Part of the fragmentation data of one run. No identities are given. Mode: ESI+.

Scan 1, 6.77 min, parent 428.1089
70.061 33
86.090 33
136.063 100
136.071 33
164.950 33
203.144 33
225.028 33
245.029 33

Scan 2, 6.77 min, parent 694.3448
70.060 50
127.087 100
229.098 50
409.139 50
642.993 50
666.363 50

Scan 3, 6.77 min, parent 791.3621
409.133 3
623.264 3
773.337 3
788.885 3
788.928 3
791.362 100

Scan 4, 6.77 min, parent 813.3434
791.342 50
791.358 50
791.393 100

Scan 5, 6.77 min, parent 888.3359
887.889 15
887.977 31
888.048 15
888.098 31
888.119 15
888.278 31
888.320 77
888.391 46
888.463 100
888.530 31

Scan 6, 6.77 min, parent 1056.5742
888.312 20
1056.583 100

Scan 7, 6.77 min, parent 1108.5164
1056.551 20
1108.510 100

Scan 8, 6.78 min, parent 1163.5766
1154.514 100

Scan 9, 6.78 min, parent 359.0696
116.051 33
129.099 33
187.057 67
187.068 67
194.996 100
195.010 67
205.068 67
249.020 67
267.020 67
359.075 67

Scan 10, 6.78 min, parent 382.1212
74.005 33
84.041 33
156.025 33
180.986 33
195.073 33
267.064 100
267.080 67
285.056 67
285.068 67
364.112 33

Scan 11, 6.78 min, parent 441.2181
110.066 25
110.076 50
112.086 25
169.127 25
175.119 50
227.101 50
249.093 50
295.146 50
320.025 50
441.212 100

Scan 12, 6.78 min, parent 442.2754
70.069 67
169.093 33
175.115 100
343.224 33
424.206 33
425.194 33

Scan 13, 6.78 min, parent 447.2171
57.071 25
129.139 25
203.148 25
244.075 25
377.170 25
417.191 25
447.221 100

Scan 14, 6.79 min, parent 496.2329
271.102 50
381.154 100
381.179 100
399.175 100
399.192 100
448.033 50

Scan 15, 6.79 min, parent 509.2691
126.052 25
170.088 50
170.095 25
213.122 25
281.119 25
299.128 25
341.181 25
412.240 25
422.183 25
509.264 100

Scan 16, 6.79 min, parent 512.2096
397.140 67
415.153 33
512.205 100

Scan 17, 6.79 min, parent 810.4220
461.104 13
463.086 13
779.366 6
810.426 100

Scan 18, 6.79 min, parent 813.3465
668.323 7
810.386 7
813.341 100

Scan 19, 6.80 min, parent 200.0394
72.080 50
85.077 100
98.972 100
98.977 50

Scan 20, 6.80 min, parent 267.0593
70.061 100
104.051 100
123.074 100
146.043 100

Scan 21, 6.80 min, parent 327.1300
98.983 100
110.066 67
156.078 100
222.083 33

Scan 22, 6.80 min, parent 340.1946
70.075 50
136.059 50
138.060 50
178.000 100
178.090 50
193.101 50
235.110 50
235.129 50
281.110 100
281.136 100

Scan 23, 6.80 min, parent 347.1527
70.062 67
72.077 33
127.083 67
187.099 67
192.070 33
199.992 100
200.038 33
214.005 67
214.024 33
226.065 33

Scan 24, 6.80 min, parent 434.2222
130.086 50
147.106 25
204.119 25
204.143 25
211.151 25
305.174 25
434.227 100

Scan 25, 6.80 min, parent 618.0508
326.160 50
392.032 100
392.051 100
415.230 50
464.984 50

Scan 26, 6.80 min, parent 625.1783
86.091 13
582.270 13
625.174 100

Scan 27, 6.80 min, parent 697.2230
406.126 67
694.672 33
697.226 100

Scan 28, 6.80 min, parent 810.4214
498.248 100
702.990 100
779.378 100

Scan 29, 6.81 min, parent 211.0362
44.048 12
55.040 6
58.027 6
59.013 6
76.034 6
85.037 100
86.019 6
99.035 6
113.034 12
131.053 12

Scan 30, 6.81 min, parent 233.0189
55.053 16
72.042 16
72.077 31
84.039 16
85.025 16
86.002 16
100.071 16
161.080 16
162.086 100

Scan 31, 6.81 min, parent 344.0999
70.061 50
167.032 50
195.094 100
223.110 50
308.109 50
326.077 50
327.090 50
344.104 50

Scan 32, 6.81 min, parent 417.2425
60.051 25
70.065 50
116.066 25
158.093 25
203.140 25
288.201 50
288.215 50
351.176 25
389.168 25
417.240 100

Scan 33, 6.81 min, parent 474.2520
74.056 26
84.083 13
129.101 100
230.144 26
323.157 13
341.165 13
444.169 13
444.195 13

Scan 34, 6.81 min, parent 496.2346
399.170 50
399.187 100

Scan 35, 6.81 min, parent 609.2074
453.987 13
454.046 13
609.199 100

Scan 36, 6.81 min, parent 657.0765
216.986 25
242.160 25
274.084 25
310.017 75
328.021 75
522.009 50
522.041 100
559.091 50
559.115 50
657.077 75

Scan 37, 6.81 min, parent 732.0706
427.198 20
732.062 100

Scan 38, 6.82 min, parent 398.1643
70.066 50
101.074 100
248.118 100
248.131 100
283.140 50

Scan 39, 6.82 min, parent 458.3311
58.062 33
197.109 33
326.123 33
341.254 33
458.327 100

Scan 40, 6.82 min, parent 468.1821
89.056 25
133.075 25
214.005 25
283.154 25
353.114 50
353.122 25
371.125 25
450.166 25
468.187 100

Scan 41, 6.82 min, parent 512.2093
89.058 33
512.212 100

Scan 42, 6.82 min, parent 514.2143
243.086 100
294.100 100

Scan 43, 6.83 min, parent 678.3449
70.060 25
86.094 25
470.250 25
581.294 25
678.351 100

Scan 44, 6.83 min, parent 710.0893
137.058 33
137.069 100
250.105 67
363.027 100
363.040 33
460.993 67
558.013 33
575.010 33
586.016 33
693.074 67

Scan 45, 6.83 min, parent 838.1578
331.154 100
331.174 50
428.030 25
803.760 25
838.151 75

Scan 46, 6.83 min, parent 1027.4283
1027.044 5
1027.116 5
1027.193 5
1027.224 5
1027.287 5
1027.463 100
1027.652 10
1027.697 10
1027.823 5
1027.886 10

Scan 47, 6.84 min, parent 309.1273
59.048 100
84.041 100
96.041 100
138.052 100
145.014 100

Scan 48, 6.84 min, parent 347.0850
70.059 50
71.053 50
164.923 50
199.994 100
214.001 50
215.057 50
215.117 50
260.117 50

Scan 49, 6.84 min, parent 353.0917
146.007 33
353.093 100

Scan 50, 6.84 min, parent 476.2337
72.079 50
72.086 100
89.059 50
133.078 50
143.078 100
143.085 100
213.999 50
215.113 100
217.075 50
286.148 100

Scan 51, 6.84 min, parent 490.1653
184.065 100
370.054 100
460.142 100

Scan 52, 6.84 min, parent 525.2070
285.049 50
370.048 100
370.065 50
442.284 50
516.699 100

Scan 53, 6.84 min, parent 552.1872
406.112 50
406.132 100
406.146 100
508.152 50
508.190 50
534.199 50

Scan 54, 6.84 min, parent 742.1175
710.064 67
710.086 67
710.135 100

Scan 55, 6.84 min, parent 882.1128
881.807 33
881.861 33
881.966 100
882.012 33
882.091 100
882.108 67
882.149 33
882.366 67
882.408 67
882.433 100

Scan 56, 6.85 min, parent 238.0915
60.043 100
88.034 50
97.028 50
106.046 50
122.052 50

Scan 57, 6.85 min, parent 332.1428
70.061 100
196.055 100
231.089 100

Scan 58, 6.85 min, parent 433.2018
126.058 50
133.096 25
175.122 50
213.048 25
221.076 25
221.091 25
258.106 25
273.114 100
371.152 25
416.235 25

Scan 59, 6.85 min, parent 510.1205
120.088 100
136.056 100
156.067 100
348.075 100
353.153 100
395.151 100
459.178 100

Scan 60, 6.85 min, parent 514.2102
312.120 100

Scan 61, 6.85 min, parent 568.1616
200.030 10
213.126 10
326.089 10
391.053 19
404.087 10
506.107 10
524.101 10
524.146 19
568.162 100

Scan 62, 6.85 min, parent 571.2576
129.102 17
180.083 100
180.106 51
213.128 17
349.083 17

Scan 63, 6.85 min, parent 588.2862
70.071 50
148.057 25
213.114 25
213.130 25
285.032 25
326.117 25
370.054 75
385.186 25
433.053 25
588.287 100

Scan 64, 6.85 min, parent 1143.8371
1143.511 36
1143.568 47
1143.634 12
1143.805 100
1143.896 24
1144.057 24
1144.129 36

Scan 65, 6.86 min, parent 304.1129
60.045 6
70.065 3
83.059 4
84.042 100
88.039 4
101.069 3
126.057 7
129.061 6
134.041 4
143.083 11

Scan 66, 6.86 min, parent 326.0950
70.063 17
84.075 17
152.030 67
156.022 50
165.057 33
192.073 33
193.064 100
211.063 67
236.102 50
326.099 50

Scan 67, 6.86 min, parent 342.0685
84.079 100
112.034 100
131.058 100
195.055 100

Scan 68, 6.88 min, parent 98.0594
56.965 100

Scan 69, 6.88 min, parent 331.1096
98.979 50
226.069 100
268.133 50

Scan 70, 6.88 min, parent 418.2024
70.065 25
129.114 25
130.045 25
157.070 50
175.113 50
175.124 25
184.082 25
255.106 50
400.212 50
418.205 100

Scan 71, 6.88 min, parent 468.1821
133.086 100
206.043 100
353.119 50
371.122 50
371.155 50

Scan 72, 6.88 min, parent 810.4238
625.528 3
779.374 3
807.896 3
810.430 100

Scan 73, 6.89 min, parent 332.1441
70.063 100
185.077 50
227.094 50
255.090 50

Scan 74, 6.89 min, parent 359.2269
58.062 50
70.068 50
88.072 100
116.051 50
157.101 100
160.072 100
201.079 50
239.004 50
250.087 50

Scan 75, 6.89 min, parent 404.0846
95.058 17
206.069 100
227.103 17
249.084 17
272.040 34
272.072 17
368.099 17

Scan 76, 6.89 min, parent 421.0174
70.061 13
169.094 13
189.020 26
220.991 40
223.003 26
244.991 13
254.977 13
254.993 13
276.966 26
421.014 100

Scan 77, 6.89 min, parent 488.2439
70.062 25
116.067 25
197.131 25
227.092 25
227.111 25
355.152 25
373.177 25
391.186 50
470.210 50
488.239 100

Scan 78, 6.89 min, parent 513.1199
496.260 12
513.117 100

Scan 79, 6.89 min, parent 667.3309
70.063 100
141.098 33
200.044 33
226.121 33
435.712 100
436.202 100
436.234 67
515.045 67
650.117 67
667.338 100

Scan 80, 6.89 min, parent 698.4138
70.060 100
270.150 100
275.173 100
399.186 100
407.225 100
443.262 100
452.179 100
504.278 100
528.226 100
528.249 100

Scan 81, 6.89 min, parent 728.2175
727.847 50
728.033 25
728.200 75
728.272 75
728.306 75
728.366 100
728.404 100
728.465 50
728.640 25

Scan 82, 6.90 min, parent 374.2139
46.067 16
70.066 16
87.060 16
185.096 33
195.086 25
215.112 25
237.100 16
253.094 16
266.123 16
374.212 100

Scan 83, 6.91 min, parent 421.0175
70.066 10
179.015 21
189.012 21
189.020 21
218.150 10
220.997 31
223.003 21
223.019 10
244.984 21
421.019 100

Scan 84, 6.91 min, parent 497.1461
335.092 100
368.102 33
369.140 33
479.119 67
479.149 67

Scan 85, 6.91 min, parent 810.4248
779.401 3
810.421 100

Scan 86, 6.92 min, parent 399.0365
97.028 44
102.053 42
136.063 51
189.026 24
221.003 24
223.009 22
250.091 100
254.989 25
296.011 23
399.035 64

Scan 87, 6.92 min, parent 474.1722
70.065 11
129.101 5
136.063 11
327.115 100
345.114 5
355.224 5
415.112 5
444.174 5
456.282 5

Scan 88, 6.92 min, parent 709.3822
209.002 33
209.014 33
355.057 100
355.089 100
401.036 33
620.344 33
707.183 33

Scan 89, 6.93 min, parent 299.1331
98.980 15
109.070 15
116.055 30
124.089 100
127.037 15
170.092 45
170.104 15
235.122 15

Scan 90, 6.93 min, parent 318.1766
60.050 33
70.063 100
84.047 33
124.939 67
130.051 33
130.088 67
155.079 33
172.104 100
268.149 67
318.177 67

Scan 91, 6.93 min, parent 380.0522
89.060 33
131.051 67
177.028 100
177.035 33
277.034 33
323.018 33
323.053 33
380.052 67

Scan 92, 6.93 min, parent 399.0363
74.058 13
97.031 56
102.057 42
136.061 54
189.026 39
220.999 13
223.011 22
250.085 100
254.998 21
399.035 56

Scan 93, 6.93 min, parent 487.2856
226.151 67
254.986 33
283.172 33
343.237 33
388.195 33
423.193 33
469.269 33
487.283 100

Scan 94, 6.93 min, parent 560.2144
104.109 8
206.055 32
206.075 8
440.158 8
440.182 8
441.150 8
442.112 8
459.199 16
542.218 16
560.221 100

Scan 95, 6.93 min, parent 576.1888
70.065 19
222.020 19
332.156 19
332.174 19
420.999 19
456.249 19
475.128 19
503.127 56
503.140 19
576.185 100

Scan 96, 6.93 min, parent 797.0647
391.219 32
399.037 64
421.028 16
421.045 32
797.055 100

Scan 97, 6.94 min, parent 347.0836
70.059 100

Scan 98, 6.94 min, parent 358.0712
89.054 50
125.003 50
129.098 50
132.038 50
134.988 50
177.030 50
178.033 50
178.045 50
184.074 100
238.005 100

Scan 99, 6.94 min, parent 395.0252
40.961 100
70.065 33

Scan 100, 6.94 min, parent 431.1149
70.061 50
98.975 50
98.986 50
129.094 50
169.134 100
197.121 50
259.085 50
298.162 50
414.082 50
414.245 50

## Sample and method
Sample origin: Homo sapiens
Instrument: ABI Sciex 6600 TripleTOF
Genotype: wild type
Material: Cultured cells
Strain: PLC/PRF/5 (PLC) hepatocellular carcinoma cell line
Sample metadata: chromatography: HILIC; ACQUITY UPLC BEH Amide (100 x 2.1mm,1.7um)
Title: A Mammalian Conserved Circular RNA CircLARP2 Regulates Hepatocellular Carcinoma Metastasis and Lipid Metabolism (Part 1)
